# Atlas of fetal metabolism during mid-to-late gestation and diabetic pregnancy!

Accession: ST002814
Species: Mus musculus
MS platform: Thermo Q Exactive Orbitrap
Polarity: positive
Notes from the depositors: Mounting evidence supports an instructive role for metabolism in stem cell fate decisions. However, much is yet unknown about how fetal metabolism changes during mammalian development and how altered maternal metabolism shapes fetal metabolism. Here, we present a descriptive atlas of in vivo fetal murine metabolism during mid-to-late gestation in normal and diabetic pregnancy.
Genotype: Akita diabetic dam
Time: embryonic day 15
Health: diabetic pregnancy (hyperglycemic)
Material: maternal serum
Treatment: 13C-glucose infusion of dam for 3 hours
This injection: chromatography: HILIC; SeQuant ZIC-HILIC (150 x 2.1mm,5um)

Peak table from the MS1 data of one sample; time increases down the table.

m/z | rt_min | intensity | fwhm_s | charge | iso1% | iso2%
121.0376 | 4.60 | 1.0e5 | 16 | - | - | -
132.1082 | 4.60 | 9.9e4 | 44 | - | - | -
117.1386 | 4.60 | 9.5e4 | 22 | - | - | -
144.1472 | 4.60 | 6.9e4 | 32 | - | - | -
261.1199 | 4.60 | 5.3e4 | 130 | - | - | -
100.1120 | 4.60 | 2.6e4 | 114 | - | - | -
619.3923 | 4.60 | 2.1e4 | 28 | - | - | -
376.2311 | 4.60 | 2.0e4 | 32 | - | - | -
302.1409 | 4.60 | 1.9e4 | 25 | - | - | -
141.1128 | 4.60 | 1.9e4 | 35 | - | - | -
171.1372 | 4.60 | 1.6e4 | 22 | - | - | -
314.1357 | 4.60 | 1.4e4 | 16 | - | - | -
204.0430 | 4.65 | 2.7e5 | 38 | 1 | 10 | -
204.0878 | 4.65 | 2.1e5 | 32 | - | - | -
370.2320 | 4.65 | 1.9e5 | 44 | 1 | 18 | -
312.1097 | 4.65 | 1.0e5 | 41 | 1 | 18 | -
201.1954 | 4.65 | 9.0e4 | 31 | - | - | -
204.1066 | 4.65 | 8.6e4 | 35 | - | - | -
231.0732 | 4.65 | 8.4e4 | 29 | - | - | -
209.0678 | 4.65 | 6.2e4 | 70 | - | - | -
144.1199 | 4.65 | 5.8e4 | 41 | - | - | -
514.3103 | 4.65 | 5.7e4 | 38 | 1 | 35 | -
768.3956 | 4.65 | 4.9e4 | 28 | 1 | 29 | -
243.0729 | 4.65 | 4.8e4 | 25 | - | - | -
204.0987 | 4.65 | 4.7e4 | 28 | - | - | -
267.1327 | 4.65 | 4.3e4 | 38 | - | - | -
192.0647 | 4.65 | 4.0e4 | 29 | - | - | -
203.1215 | 4.65 | 3.3e4 | 37 | - | - | -
303.2265 | 4.65 | 3.2e4 | 31 | - | - | -
263.1954 | 4.65 | 2.9e4 | 22 | - | - | -
444.2358 | 4.65 | 2.4e4 | 22 | - | - | -
318.1299 | 4.65 | 2.1e4 | 25 | - | - | -
325.1423 | 4.65 | 2.0e4 | 47 | - | - | -
74.0968 | 4.65 | 1.9e4 | 28 | - | - | -
259.0781 | 4.65 | 1.6e4 | 51 | - | - | -
132.0607 | 4.70 | 3.1e5 | 16 | - | - | -
118.0991 | 4.70 | 2.8e5 | 16 | - | - | -
76.0761 | 4.70 | 2.2e5 | 22 | - | - | -
118.0808 | 4.70 | 2.1e5 | 31 | - | - | -
205.1201 | 4.70 | 1.5e5 | 35 | - | - | -
